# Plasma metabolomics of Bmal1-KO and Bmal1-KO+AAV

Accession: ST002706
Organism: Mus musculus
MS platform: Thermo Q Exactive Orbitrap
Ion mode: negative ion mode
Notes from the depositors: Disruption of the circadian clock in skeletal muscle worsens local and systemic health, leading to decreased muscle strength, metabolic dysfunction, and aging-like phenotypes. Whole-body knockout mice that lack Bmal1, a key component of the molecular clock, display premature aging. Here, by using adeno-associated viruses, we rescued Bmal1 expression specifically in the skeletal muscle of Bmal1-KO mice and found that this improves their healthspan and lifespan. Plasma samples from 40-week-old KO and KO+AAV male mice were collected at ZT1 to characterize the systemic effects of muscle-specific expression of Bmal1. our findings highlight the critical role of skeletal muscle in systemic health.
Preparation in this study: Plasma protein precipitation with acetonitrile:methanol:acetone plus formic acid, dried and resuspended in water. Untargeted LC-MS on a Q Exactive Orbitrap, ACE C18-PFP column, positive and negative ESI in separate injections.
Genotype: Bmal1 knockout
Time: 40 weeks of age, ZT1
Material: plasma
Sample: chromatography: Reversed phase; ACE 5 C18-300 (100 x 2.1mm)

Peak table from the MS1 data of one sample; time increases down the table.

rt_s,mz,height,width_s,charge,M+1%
79,92.031,2.2e5,4,-,-
79,313.051,3.8e5,7,-,-
79,88.945,1.5e5,1,-,-
79,231.967,1.4e5,1,-,-
79,99.008,1.2e5,8,-,-
79,307.034,4.2e5,6,-,-
79,204.106,1.8e5,2,-,-
79,323.006,1.6e5,5,-,-
80,89.095,6.5e5,3,-,-
80,232.975,3.8e5,6,-,-
80,184.024,1.7e5,1,-,-
80,180.059,1.4e5,4,-,-
80,259.033,9.7e4,2,-,-
80,221.077,3.4e5,2,-,-
80,88.938,3.3e5,1,-,-
80,243.059,3.1e5,2,-,-
80,210.044,1.6e5,2,-,-
80,273.002,1.4e5,4,-,-
81,88.040,4.6e5,3,-,-
81,172.025,3.3e5,2,-,-
81,221.023,3.0e5,2,-,-
81,165.030,2.6e5,2,-,-
81,231.062,1.1e5,4,-,-
81,297.119,9.8e4,1,-,-
81,121.041,2.3e5,2,-,-
81,353.010,2.2e5,11,-,-
81,167.023,9.6e4,2,-,-
81,217.082,5.3e5,2,-,-
81,188.056,2.5e5,3,-,-
81,96.969,1.6e5,1,-,-
81,88.954,1.5e5,2,-,-
81,128.035,1.2e5,2,-,-
81,303.131,9.8e4,2,-,-
81,314.100,1.7e5,2,-,-
82,188.092,5.1e5,2,1,12
82,271.093,3.4e5,3,-,-
82,279.009,2.1e5,6,-,-
82,313.018,1.9e5,3,-,-
82,390.137,1.6e5,2,-,-
82,102.027,1.7e5,5,-,-
82,243.098,1.0e5,3,-,-
82,294.983,9.7e4,3,-,-
83,202.972,2.1e5,4,-,-
83,89.112,1.9e5,1,-,-
83,186.968,1.0e5,3,-,-
83,166.996,4.4e5,6,1,7
83,185.092,1.3e5,3,-,-
83,256.130,2.0e5,4,-,-
83,130.051,1.6e5,4,-,-
84,91.028,5.2e5,7,1,3
84,286.054,2.0e5,4,-,-
84,89.111,1.5e5,1,-,-
85,258.041,1.9e5,5,-,-
85,282.028,1.7e5,15,-,-
85,173.009,7.1e5,10,-,-
85,258.996,1.0e5,7,-,-
85,299.085,1.6e5,3,-,-
85,227.103,9.9e4,3,-,-
85,172.985,2.3e5,8,-,-
86,237.018,4.3e5,4,-,-
86,242.114,2.6e5,3,1,11
86,158.015,1.4e5,15,-,-
87,287.088,1.8e5,5,-,-
87,89.111,1.6e5,2,-,-
87,303.083,2.1e5,3,1,16
87,257.077,1.7e5,3,1,15
87,188.949,1.2e5,7,-,-
87,347.109,3.0e5,3,1,16
87,218.982,2.1e5,7,-,-
87,217.119,1.7e5,4,-,-
87,264.018,1.3e5,15,-,-
87,259.010,9.9e4,3,-,-
87,257.039,9.6e4,3,-,-
87,146.046,7.6e5,5,1,7
88,269.039,1.1e5,4,-,-
88,459.136,1.3e5,3,-,-
88,299.028,2.2e5,4,1,13
89,147.030,4.4e5,4,-,-
89,403.110,2.4e5,2,1,14
89,117.030,2.0e5,5,-,-
89,293.054,4.0e5,4,1,11
89,228.999,6.2e5,4,1,8
89,343.089,5.0e5,2,-,-
89,99.056,2.8e5,4,-,-
89,172.038,2.2e5,3,-,-
89,261.072,1.6e5,4,1,8
89,113.035,1.1e5,4,-,-
90,365.070,7.0e5,3,1,12
90,133.014,4.5e5,4,1,4
90,217.029,4.1e5,3,-,-
90,188.056,2.4e5,3,1,13
90,351.104,2.3e5,3,-,-
90,189.040,1.8e5,3,1,8
90,243.098,1.2e5,3,-,-
90,255.001,1.1e5,3,-,-
90,163.061,9.5e4,4,-,-
90,125.035,7.8e5,4,1,6
90,169.025,7.3e5,3,-,-
90,220.976,3.0e5,2,1,16
90,238.039,2.4e5,3,-,-
